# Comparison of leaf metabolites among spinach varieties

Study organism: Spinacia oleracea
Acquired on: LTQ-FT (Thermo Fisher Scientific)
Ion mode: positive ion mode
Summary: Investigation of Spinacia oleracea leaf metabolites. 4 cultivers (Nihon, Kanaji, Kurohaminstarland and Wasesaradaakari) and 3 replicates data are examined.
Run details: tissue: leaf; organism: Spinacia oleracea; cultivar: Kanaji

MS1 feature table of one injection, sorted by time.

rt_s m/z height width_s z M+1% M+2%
2772 553.595 9.3e3 23 - - -
2772 188.019 8.3e3 19 - - -
2773 540.956 4.0e3 23 - - -
2773 380.038 3.3e3 11 - - -
2775 1118.654 7.5e3 18 - - -
2775 390.286 5.3e3 21 - - -
2777 142.097 9.9e3 7 - - -
2777 1215.781 6.5e3 14 - - -
2777 540.599 6.4e3 48 - - -
2779 379.033 6.9e3 9 - - -
2779 758.539 6.8e3 19 - - -
2781 266.232 2.4e4 21 - - -
2781 1139.590 4.1e3 16 - - -
2782 565.404 2.7e4 12 1 45 -
2782 842.562 7.5e3 29 - - -
2782 390.270 7.4e3 42 - - -
2782 740.545 4.9e3 26 - - -
2784 806.508 4.6e3 9 - - -
2788 786.607 7.9e3 16 - - -
2788 782.545 6.5e3 14 - - -
2788 871.573 6.0e3 24 - - -
2788 810.934 5.9e3 14 - - -
2789 624.387 1.0e4 9 - - -
2789 392.285 6.0e3 55 - - -
2791 1111.126 1.0e4 26 - - -
2791 235.165 8.0e3 37 - - -
2791 188.020 8.0e3 25 - - -
2791 249.206 8.0e3 14 - - -
2791 782.526 3.6e3 17 - - -
2793 608.267 6.0e3 16 - - -
2793 301.215 4.7e3 17 - - -
2793 610.211 4.0e3 19 - - -
2794 266.232 1.8e4 10 - - -
2794 729.526 1.4e4 75 - - -
2796 780.571 1.7e4 27 - - -
2796 811.919 1.6e4 80 - - -
2796 188.019 8.9e3 21 - - -
2796 553.261 8.5e3 22 - - -
2796 143.118 5.6e3 17 - - -
2798 236.184 3.8e4 19 - - -
2798 1495.693 1.2e4 66 - - -
2798 394.311 9.1e3 31 - - -
2798 338.342 9.0e3 43 - - -
2798 541.615 8.3e3 24 - - -
2798 778.556 5.2e3 21 - - -
2800 728.522 2.7e4 125 - - -
2800 1071.903 1.7e4 14 3 102 -
2800 783.563 6.5e3 38 - - -
2801 1124.612 3.7e3 17 - - -
2803 540.935 3.6e3 33 - - -
2805 266.232 1.9e4 7 - - -
2805 142.097 1.4e4 35 - - -
2805 392.294 9.8e3 65 - - -
2805 189.018 6.1e3 36 - - -
2805 280.248 6.1e3 28 - - -
2805 1101.728 5.6e3 21 - - -
2805 143.117 3.7e3 10 - - -
2806 300.713 1.3e4 38 - - -
2806 780.494 4.7e3 31 - - -
2808 377.041 4.5e4 39 - - -
2808 635.430 4.1e4 30 - - -
2808 599.409 2.0e4 52 1 44 -
2808 609.264 1.6e4 43 - - -
2808 1141.657 1.4e4 116 - - -
2808 304.641 8.5e3 36 - - -
2808 811.381 7.6e3 131 - - -
2808 300.708 6.3e3 24 - - -
2808 740.538 4.9e3 9 - - -
2808 143.118 4.1e3 21 - - -
2810 583.414 3.4e4 10 1 48 -
2810 300.715 1.2e4 12 - - -
2810 701.494 6.0e3 19 - - -
2812 236.184 3.3e4 7 - - -
2812 235.165 8.4e3 10 - - -
2812 249.206 7.7e3 33 - - -
2812 615.404 6.6e3 24 - - -
2815 636.434 1.9e4 21 - - -
2815 617.514 5.1e3 15 - - -
2815 716.549 4.4e3 28 - - -
2817 633.414 7.3e3 12 - - -
2817 392.287 3.9e3 10 - - -
2817 778.503 2.7e3 9 - - -
2818 1094.708 3.6e4 11 1 46 -
2818 741.526 2.4e4 79 - - -
2818 717.503 4.2e3 27 - - -
2818 1139.582 4.1e3 14 - - -
2822 376.045 8.6e3 12 - - -
2822 608.267 7.9e3 25 - - -
2822 189.018 6.1e3 12 - - -
2824 781.541 7.8e3 12 - - -
2824 1200.763 7.4e3 28 - - -
2827 142.097 9.2e3 19 - - -
2827 570.324 6.3e3 19 - - -
2827 380.023 5.5e3 31 - - -
2827 786.555 4.9e3 33 - - -
2827 610.211 3.6e3 11 - - -
2829 708.459 1.4e4 29 1 26 -
2829 716.497 1.1e4 84 - - -
2829 540.620 5.5e3 32 - - -
2829 740.493 5.5e3 24 - - -
2831 1253.530 7.7e3 24 - - -
2831 358.262 7.0e3 24 - - -
2835 718.529 1.6e4 96 - - -
2835 810.433 8.2e3 39 - - -
2835 390.278 6.1e3 24 - - -
2835 1139.588 4.5e3 11 - - -
2837 700.491 2.0e4 63 - - -
2837 279.159 1.1e4 9 - - -
2837 786.606 6.1e3 20 - - -
2839 235.177 1.5e4 26 - - -
2839 553.596 6.5e3 23 - - -
2839 540.934 6.1e3 24 - - -
2840 541.281 2.0e4 42 - - -
2840 781.541 6.9e3 23 - - -
2840 796.593 5.5e3 23 - - -
2840 617.400 3.3e3 28 - - -
2842 188.017 3.0e3 15 - - -
2844 378.030 2.0e4 15 - - -
2844 551.351 8.0e3 34 - - -
2844 394.301 8.0e3 25 - - -
2844 540.599 6.8e3 33 - - -
2846 1139.652 4.3e4 198 - - -
2846 469.354 1.8e4 33 - - -
2846 249.181 7.5e3 28 - - -
2848 188.019 8.8e3 23 - - -
2848 1495.690 8.4e3 23 - - -
2848 701.493 6.6e3 11 - - -
2848 188.020 4.1e3 19 - - -
2852 698.447 1.2e4 11 1 61 -
2852 769.567 6.0e3 9 - - -
2852 378.046 4.2e3 17 - - -
2854 1140.655 3.0e4 194 - - -
2854 618.423 1.9e4 20 - - -
2854 658.407 1.0e4 15 - - -
2854 1215.784 6.9e3 41 - - -
2854 831.458 5.8e3 9 - - -
2854 280.248 4.2e3 19 - - -
2856 726.359 2.3e4 70 1 38 -
2856 609.264 1.7e4 106 - - -
2856 327.271 7.3e3 34 - - -
2858 249.206 9.9e3 67 - - -
2858 352.244 7.9e3 40 - - -
2859 1100.712 1.1e4 30 - - -
2859 1463.022 8.9e3 22 - - -
2861 392.287 8.5e3 27 - - -
2861 1105.668 7.8e3 18 - - -
2863 786.608 1.1e4 27 - - -
2863 394.311 8.0e3 24 - - -
2865 392.294 1.5e4 12 - - -
2865 784.523 1.2e4 21 - - -
2866 236.184 3.8e4 23 - - -
2866 378.041 2.6e4 7 - - -
2866 636.434 2.0e4 31 - - -
2866 621.271 1.1e4 40 - - -
2866 392.283 7.5e3 37 - - -
2866 1125.537 7.5e3 9 - - -
2866 1119.664 7.4e3 18 - - -
2866 236.186 5.5e3 18 - - -
2868 787.595 1.7e4 26 - - -
2868 784.618 1.7e4 69 1 77 -
2868 1183.666 1.4e4 39 2 110 -
2868 645.588 1.4e4 19 - - -
2868 1139.727 1.2e4 23 2 133 -
2868 1464.034 1.0e4 14 - - -
2870 732.554 3.2e4 88 - - -
2870 565.404 1.5e4 9 - - -
2870 1218.775 9.5e3 30 - - -
2870 310.310 9.2e3 21 - - -
2870 786.556 7.6e3 42 - - -
2870 780.490 5.3e3 10 - - -
2872 742.539 2.4e4 62 - - -
2872 1133.744 1.2e4 64 - - -
2872 392.294 1.2e4 49 - - -
2872 373.752 9.1e3 7 - - -
2872 769.507 6.0e3 10 - - -
2873 1041.781 1.5e4 44 - - -
2873 700.600 1.2e4 21 - - -
2873 608.268 9.5e3 28 - - -
2875 1096.873 1.8e4 41 1 77 -
2875 380.042 5.3e3 40 - - -
2877 1102.701 4.0e4 106 - - -
2877 300.713 1.7e4 19 2 55 -
2877 304.642 9.6e3 19 - - -
2877 300.709 7.4e3 26 - - -
2879 1289.176 8.1e3 31 - - -
2880 1286.172 2.9e4 46 1 110 -
2880 747.534 2.1e4 39 1 50 -
2880 599.410 1.7e4 43 - - -
2880 373.754 1.5e4 14 - - -
2880 585.417 9.7e3 14 - - -
2880 717.502 7.1e3 32 - - -
2880 1493.900 6.1e3 16 - - -
2880 188.021 4.6e3 12 - - -
2882 601.435 4.3e4 33 1 50 -
2882 601.408 3.5e4 33 1 44 -
2882 764.563 1.5e4 65 - - -
2882 767.541 1.5e4 58 - - -
2882 382.029 1.4e4 44 - - -
2882 818.563 1.2e4 51 - - -
2882 766.503 1.0e4 38 - - -
